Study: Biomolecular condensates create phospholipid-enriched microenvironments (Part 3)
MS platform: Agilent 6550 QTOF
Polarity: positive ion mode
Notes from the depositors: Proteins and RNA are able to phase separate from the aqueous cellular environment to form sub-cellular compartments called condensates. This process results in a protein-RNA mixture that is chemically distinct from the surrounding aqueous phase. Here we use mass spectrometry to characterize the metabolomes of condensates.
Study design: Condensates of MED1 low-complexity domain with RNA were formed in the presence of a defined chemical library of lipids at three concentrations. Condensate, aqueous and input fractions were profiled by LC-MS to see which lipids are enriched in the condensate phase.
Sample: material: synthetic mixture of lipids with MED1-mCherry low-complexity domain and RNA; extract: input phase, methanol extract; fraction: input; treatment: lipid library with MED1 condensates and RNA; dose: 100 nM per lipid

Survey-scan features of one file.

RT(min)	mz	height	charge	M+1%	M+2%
12.12	366.170	4.2e4	-	-	-
12.18	201.135	1.6e5	1	10	-
12.20	205.118	8.3e4	-	-	-
12.25	282.229	4.2e4	-	-	-
12.27	680.426	4.2e4	2	64	-
12.40	369.240	1.7e5	-	-	-
12.40	283.211	9.2e4	1	17	-
12.40	184.134	8.4e4	-	-	-
12.61	129.066	6.1e5	1	7	-
12.78	157.108	1.4e5	1	7	-
12.85	171.124	5.2e4	-	-	-
13.13	224.129	2.9e5	-	-	-
13.29	329.096	1.4e5	-	-	-
13.31	194.117	6.6e4	-	-	-
13.80	385.091	5.0e4	-	-	-
14.10	531.201	2.7e5	1	18	-
14.10	112.087	6.2e4	-	-	-
14.10	450.308	5.8e4	-	-	-
14.12	141.114	5.3e6	1	7	-
14.12	451.293	3.7e5	1	23	7
14.12	433.282	2.2e5	1	27	6
14.12	465.308	1.8e5	1	29	-
14.12	417.286	1.1e5	1	26	-
14.12	85.076	1.0e5	-	-	-
14.14	42.032	4.7e4	-	-	-
14.17	365.255	6.2e4	1	21	-
14.88	321.130	1.2e6	1	13	-
14.88	187.071	5.1e4	-	-	-
15.03	235.093	1.3e5	-	-	-
15.51	292.114	1.2e5	-	-	-
15.74	174.076	7.4e4	-	-	-
15.77	385.091	6.2e4	-	-	-
15.84	118.122	7.5e4	-	-	-
15.99	307.116	1.5e7	1	13	2
15.99	294.178	1.3e5	-	-	-
16.86	351.152	1.1e5	-	-	-
16.96	316.084	3.2e5	-	-	-
17.01	315.081	3.2e6	-	-	-
17.01	365.167	1.9e5	1	16	-
17.01	317.085	6.6e4	1	11	-
17.13	329.097	5.0e6	1	11	2
17.16	314.096	9.1e4	-	-	-
17.34	343.112	5.7e5	1	14	3
17.46	346.010	1.5e5	-	-	-
17.46	367.992	5.4e4	1	16	-
17.64	367.094	7.1e4	-	-	-
17.87	147.113	5.9e4	1	8	-
17.91	337.062	1.7e5	-	-	-
18.02	104.992	2.5e5	-	-	-
18.14	186.996	1.7e5	-	-	-
18.14	268.999	9.7e4	-	-	-
18.17	359.044	8.5e4	-	-	-
18.19	64.015	8.5e4	1	3	-
18.32	351.078	6.7e4	-	-	-
18.34	247.131	1.1e5	1	15	-
18.35	299.162	7.6e4	1	20	-
18.44	347.183	2.3e5	1	20	4
18.54	333.168	2.5e5	-	-	-
18.60	334.171	4.7e4	-	-	-
18.88	315.156	8.9e4	-	-	-
19.00	343.112	6.8e5	-	-	-
19.08	344.115	9.5e4	-	-	-
19.20	314.096	1.0e5	-	-	-
19.26	329.097	6.3e6	1	11	2
19.41	317.085	7.3e4	-	-	-
19.69	315.081	3.7e6	1	10	-
20.59	160.060	5.3e4	-	-	-
20.62	293.099	3.1e6	1	11	-
20.70	295.103	6.2e4	-	-	-
21.41	351.151	2.6e5	1	16	-
21.81	365.166	5.3e5	-	-	-
21.88	366.169	8.5e4	-	-	-
22.47	322.132	1.7e5	-	-	-
22.74	370.241	2.1e5	-	-	-
23.09	59.059	1.0e6	-	-	-
23.09	369.238	9.3e5	-	-	-
23.09	225.148	4.3e5	-	-	-
23.09	294.206	2.5e5	-	-	-
23.09	283.201	1.7e5	-	-	-
23.10	223.205	1.3e5	-	-	-
23.10	313.982	1.0e5	-	-	-
23.17	226.152	6.8e4	-	-	-
23.17	219.137	6.1e4	-	-	-
23.27	292.113	1.1e5	-	-	-
23.33	326.204	7.5e4	1	18	-
23.46	309.118	2.4e5	-	-	-
23.46	295.199	5.5e4	-	-	-
23.48	278.183	4.6e4	-	-	-
23.50	209.189	4.2e4	-	-	-
23.66	307.113	1.2e7	1	12	2
23.66	322.131	1.7e5	1	18	-
23.68	174.074	5.7e4	-	-	-
23.83	321.129	1.3e6	-	-	-
24.19	235.091	1.3e5	-	-	-
24.31	160.058	4.4e4	-	-	-
25.07	351.151	7.5e4	-	-	-
25.19	316.081	8.7e4	-	-	-
25.33	315.079	7.7e5	-	-	-
25.38	331.099	4.3e4	-	-	-
25.55	247.129	4.2e4	-	-	-
